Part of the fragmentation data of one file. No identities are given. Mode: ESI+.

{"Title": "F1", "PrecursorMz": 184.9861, "mz_values": [149.0230, 135.0819], "intensity_values": [100, 12]}

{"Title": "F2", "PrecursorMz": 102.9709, "mz_values": [94.0456, 88.9535, 85.9641, 84.9604, 84.0119, 83.0383, 82.0145, 79.0191, 71.0304, 70.0135, 68.9830, 66.0197, 62.0239, 61.0079], "intensity_values": [2, 2, 2, 100, 1, 2, 10, 5, 1, 15, 4, 4, 1, 14]}

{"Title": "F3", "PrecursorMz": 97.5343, "mz_values": [88.9534, 85.9637, 84.9604, 82.0148, 79.0187, 70.9805, 70.0131, 68.9831, 66.0197, 61.0080], "intensity_values": [2, 2, 100, 12, 3, 1, 12, 4, 3, 15]}

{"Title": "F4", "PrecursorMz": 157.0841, "mz_values": [157.0835, 118.1235, 101.1158, 100.1128, 83.0860], "intensity_values": [5, 6, 7, 100, 30]}

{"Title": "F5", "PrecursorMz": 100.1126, "mz_values": [100.1128, 83.0861], "intensity_values": [100, 28]}

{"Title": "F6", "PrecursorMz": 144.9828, "mz_values": [104.9997, 100.1128], "intensity_values": [9, 100]}

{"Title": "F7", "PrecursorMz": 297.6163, "mz_values": [113.9645, 101.9398, 96.9620], "intensity_values": [37, 20, 100]}

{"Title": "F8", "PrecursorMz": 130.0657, "mz_values": [116.9767, 97.9690], "intensity_values": [100, 91]}

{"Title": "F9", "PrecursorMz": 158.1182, "mz_values": [126.9738], "intensity_values": [100]}

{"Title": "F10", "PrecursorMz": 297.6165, "mz_values": [101.9403, 97.9687], "intensity_values": [48, 100]}

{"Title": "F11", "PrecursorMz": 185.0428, "mz_values": [176.0495, 153.0375, 127.0020, 114.0800, 113.9639, 104.0347, 99.0872], "intensity_values": [100, 5, 2, 1, 3, 2, 2]}

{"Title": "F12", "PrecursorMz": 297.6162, "mz_values": [114.0783, 113.9652, 97.9705], "intensity_values": [23, 100, 74]}

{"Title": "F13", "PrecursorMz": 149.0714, "mz_values": [97.9688], "intensity_values": [100]}

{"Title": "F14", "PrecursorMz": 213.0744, "mz_values": [137.9874, 126.9727, 113.9640, 96.9610], "intensity_values": [16, 24, 42, 100]}

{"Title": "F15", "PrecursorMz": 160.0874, "mz_values": [84.9611], "intensity_values": [100]}

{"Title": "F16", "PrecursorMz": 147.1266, "mz_values": [125.0535, 124.0511, 96.0562, 69.0458], "intensity_values": [6, 100, 19, 5]}

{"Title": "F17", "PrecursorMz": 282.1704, "mz_values": [182.0753, 181.0725, 125.0535, 124.0511, 96.0562], "intensity_values": [7, 100, 4, 68, 13]}

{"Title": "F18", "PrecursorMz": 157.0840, "mz_values": [137.0821, 125.0537, 124.0512, 116.9753, 96.0564, 69.0450], "intensity_values": [2, 6, 100, 1, 21, 5]}

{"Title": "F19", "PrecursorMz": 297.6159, "mz_values": [261.1317, 182.0750, 181.0722, 137.0821, 125.0537, 124.0512, 96.0564, 69.0450], "intensity_values": [3, 9, 100, 1, 4, 63, 13, 3]}

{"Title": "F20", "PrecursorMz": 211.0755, "mz_values": [148.0758, 142.9660, 137.9898, 126.9741, 116.9755], "intensity_values": [55, 47, 53, 100, 39]}

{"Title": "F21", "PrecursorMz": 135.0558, "mz_values": [97.9686], "intensity_values": [100]}

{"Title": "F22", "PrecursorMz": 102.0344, "mz_values": [102.0348, 88.9534, 85.9637, 84.9604, 84.0123, 79.0187, 70.9805, 70.0131, 68.9831, 66.0197, 61.0080], "intensity_values": [2, 2, 2, 100, 1, 3, 1, 12, 5, 3, 15]}

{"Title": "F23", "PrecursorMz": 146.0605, "mz_values": [146.0605, 126.9734], "intensity_values": [100, 16]}

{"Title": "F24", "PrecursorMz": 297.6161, "mz_values": [199.0772, 146.0605, 126.9734, 113.9645, 96.9619], "intensity_values": [13, 100, 16, 32, 75]}

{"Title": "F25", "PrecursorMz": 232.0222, "mz_values": [232.0221, 230.0248, 214.9960, 212.9983, 194.0480, 186.9827, 159.9720, 151.0195, 123.9955], "intensity_values": [63, 100, 1, 2, 1, 1, 1, 1, 1]}

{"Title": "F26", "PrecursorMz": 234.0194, "mz_values": [234.0194, 232.0221, 231.0276, 230.0248, 214.9960, 212.9983, 194.0480, 186.9827, 159.9720, 151.0195, 123.9955], "intensity_values": [8, 63, 8, 100, 1, 2, 1, 1, 1, 1, 1]}

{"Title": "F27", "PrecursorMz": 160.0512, "mz_values": [160.0518, 158.0011, 155.9857, 142.9625, 141.9867, 139.9903, 130.0079, 126.9708, 117.0471, 113.9690, 107.9908, 101.9404, 97.9703], "intensity_values": [100, 12, 17, 15, 20, 52, 9, 4, 4, 16, 17, 8, 5]}

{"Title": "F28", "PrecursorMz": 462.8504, "mz_values": [458.8568, 442.8803, 344.8766, 239.9673, 200.9388, 182.9026, 125.9868, 110.0093, 109.9627, 102.0348, 82.0145, 79.0191, 70.0135, 61.0079], "intensity_values": [12, 7, 16, 5, 11, 7, 54, 100, 5, 4, 18, 7, 22, 20]}

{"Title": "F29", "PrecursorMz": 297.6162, "mz_values": [130.0655], "intensity_values": [100]}

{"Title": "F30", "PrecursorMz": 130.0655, "mz_values": [130.0651, 113.9636], "intensity_values": [100, 35]}
